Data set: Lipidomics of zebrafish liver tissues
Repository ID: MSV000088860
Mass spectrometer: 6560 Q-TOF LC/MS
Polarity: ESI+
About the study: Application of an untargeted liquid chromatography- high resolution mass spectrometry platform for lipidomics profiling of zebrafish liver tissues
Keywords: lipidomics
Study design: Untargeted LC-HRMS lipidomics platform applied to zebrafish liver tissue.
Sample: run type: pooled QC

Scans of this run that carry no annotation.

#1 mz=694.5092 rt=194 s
-----
[67.0534,89]
[81.0684,63]
[87.0433,62]
[89.0582,250]
[101.0598,52]
[133.0851,67]
[184.0728,103]
[204.0971,48]
[307.2626,999]
[308.2628,86]
-----

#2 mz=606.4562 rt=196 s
-----
[115.0751,103]
[116.0787,86]
[117.0917,459]
[175.1324,156]
[233.1747,150]
[291.2166,99]
[307.2641,999]
[308.2652,145]
[547.2217,91]
[589.4304,639]
-----

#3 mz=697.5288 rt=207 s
-----
[73.0630,58]
[88.0471,51]
[89.0587,142]
[133.0849,73]
[177.1114,90]
[309.2788,728]
[310.2820,999]
[336.2974,47]
[398.3267,50]
[697.5232,79]
-----

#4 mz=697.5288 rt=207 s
-----
[73.0281,52]
[89.0583,38]
[133.0859,90]
[240.1603,39]
[309.2794,332]
[310.2821,185]
[353.2245,38]
[490.3601,74]
[680.5051,246]
[697.5288,999]
-----

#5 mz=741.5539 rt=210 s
-----
[89.0594,82]
[133.0858,56]
[169.1063,50]
[309.2792,220]
[310.2832,247]
[335.2929,35]
[486.2506,40]
[529.8802,35]
[724.5270,116]
[741.5552,999]
-----

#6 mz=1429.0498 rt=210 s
-----
[101.0971,336]
[115.0744,480]
[117.0907,958]
[175.1339,643]
[177.1454,211]
[233.1741,999]
[267.1372,255]
[755.5552,109]
[947.7054,145]
[987.7166,143]
-----

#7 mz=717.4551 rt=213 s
-----
[73.0645,24]
[89.0588,36]
[131.1076,39]
[175.1336,23]
[184.0713,37]
[267.2123,39]
[457.2375,19]
[504.3105,15]
[590.7416,28]
[717.4552,999]
-----

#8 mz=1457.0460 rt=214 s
-----
[87.0437,999]
[101.0580,60]
[115.0753,77]
[117.0877,78]
[145.0826,113]
[157.1194,85]
[175.1327,115]
[203.1277,65]
[393.2520,71]
[426.3131,59]
-----

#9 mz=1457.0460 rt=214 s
-----
[87.0438,999]
[145.0849,162]
[233.1791,116]
[241.7775,22]
[407.3000,47]
[639.4720,69]
-----

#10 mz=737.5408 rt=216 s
-----
[73.0288,35]
[87.0438,999]
[89.0586,33]
[115.0753,32]
[117.0911,84]
[133.0863,41]
[175.1330,64]
[203.1258,47]
[233.1734,37]
[307.2617,140]
-----

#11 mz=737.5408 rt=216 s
-----
[87.0435,999]
[117.0892,95]
[145.0852,47]
[175.1339,99]
[203.1286,66]
[233.1748,79]
[307.2611,46]
[721.5123,54]
[729.5280,135]
[737.5383,320]
-----

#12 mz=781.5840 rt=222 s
-----
[75.0423,199]
[87.0451,197]
[89.0596,626]
[115.0748,518]
[117.0904,999]
[133.0841,215]
[175.1326,450]
[177.1097,303]
[233.1739,335]
[307.2624,951]
-----

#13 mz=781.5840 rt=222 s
-----
[115.0726,287]
[175.1322,452]
[233.1738,510]
[298.7208,143]
[307.2629,449]
[309.2267,144]
[349.2606,262]
[678.4074,304]
[773.5671,187]
[781.5813,999]
-----

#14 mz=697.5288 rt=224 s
-----
[89.0609,94]
[175.1330,43]
[184.0743,47]
[309.2785,394]
[310.2839,324]
[311.2841,88]
[322.2430,48]
[442.3594,49]
[680.5024,349]
[697.5281,999]
-----

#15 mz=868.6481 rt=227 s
-----
[87.0436,71]
[115.0752,80]
[117.0911,237]
[175.1327,206]
[233.1744,142]
[407.3035,52]
[523.3832,44]
[860.1324,107]
[860.6341,140]
[868.6468,999]
-----

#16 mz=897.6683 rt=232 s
-----
[108.0864,42]
[115.0748,40]
[117.0909,76]
[175.1329,83]
[204.1531,46]
[291.2169,41]
[846.6019,30]
[889.1558,96]
[889.6546,128]
[897.6691,999]
-----

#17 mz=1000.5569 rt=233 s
-----
[135.0805,182]
[171.0947,147]
[175.1120,999]
[459.2520,274]
[565.3187,260]
[743.3917,217]
[849.4570,228]
[939.3026,181]
[983.5300,541]
[984.5338,148]
-----

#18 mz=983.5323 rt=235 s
-----
[105.0679,275]
[175.1111,999]
[176.1122,164]
[325.1757,312]
[525.3074,250]
[565.3145,413]
[743.3975,248]
[809.4196,163]
[847.4219,184]
[965.5612,159]
-----

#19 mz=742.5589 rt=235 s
-----
[89.0608,169]
[99.0777,129]
[117.0905,145]
[133.0842,92]
[309.2794,412]
[310.2776,97]
[311.2849,193]
[430.0826,130]
[725.5362,138]
[742.5565,999]
-----

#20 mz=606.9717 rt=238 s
-----
[99.0805,105]
[101.0959,202]
[115.0739,243]
[115.1112,377]
[117.0910,462]
[173.1532,999]
[175.1317,135]
[231.1955,244]
[233.1745,179]
[598.4529,123]
-----

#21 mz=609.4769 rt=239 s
-----
[90.0655,74]
[102.0667,94]
[133.0845,95]
[173.1542,145]
[269.2499,68]
[309.2779,454]
[310.2819,976]
[592.4512,622]
[593.4612,76]
[609.4767,999]
-----

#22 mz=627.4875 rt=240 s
-----
[72.0878,60]
[88.0472,74]
[131.0710,45]
[210.9795,46]
[237.1575,97]
[283.2634,980]
[284.2668,999]
[285.2692,77]
[314.3402,115]
[610.4563,52]
-----

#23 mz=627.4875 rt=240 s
-----
[89.0589,307]
[133.0869,129]
[279.2287,219]
[283.2626,806]
[284.2663,980]
[285.2778,97]
[314.3438,293]
[416.3491,149]
[610.4595,592]
[627.4857,999]
-----

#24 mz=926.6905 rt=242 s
-----
[87.0432,311]
[99.0797,459]
[108.0835,251]
[115.0738,999]
[117.0897,821]
[175.1328,683]
[233.1746,342]
[349.2576,312]
[407.2987,257]
[523.3813,256]
-----

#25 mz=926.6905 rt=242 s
-----
[87.0418,37]
[117.0906,63]
[175.1317,70]
[204.1522,33]
[233.1732,152]
[291.2158,78]
[561.4227,34]
[918.1824,54]
[918.6755,76]
[926.6895,999]
-----

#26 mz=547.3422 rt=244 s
-----
[80.0474,100]
[104.1069,420]
[199.1405,50]
[201.1622,108]
[309.2755,117]
[530.3883,57]
[547.3458,999]
-----

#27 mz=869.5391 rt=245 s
-----
[99.0419,173]
[157.1233,96]
[355.0721,18]
[465.3575,103]
[556.2679,26]
[573.5008,18]
[576.2734,40]
[869.5361,999]
-----

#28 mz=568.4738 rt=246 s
-----
[71.0859,428]
[89.0584,214]
[133.0857,887]
[175.0963,195]
[259.2287,242]
[273.2376,288]
[299.2959,237]
[310.2758,409]
[560.3647,278]
[568.4786,999]
-----

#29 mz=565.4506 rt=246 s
-----
[133.0845,56]
[212.1614,48]
[254.1338,47]
[306.7604,62]
[309.2787,999]
[310.2824,801]
[310.3729,88]
[311.2887,112]
[334.1885,45]
[397.3036,63]
-----

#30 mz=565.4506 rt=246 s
-----
[133.0845,93]
[308.2932,36]
[309.2784,558]
[310.2821,999]
[311.2843,289]
[411.3052,49]
[483.2861,146]
[548.4252,460]
[549.4365,64]
[565.4460,124]
-----
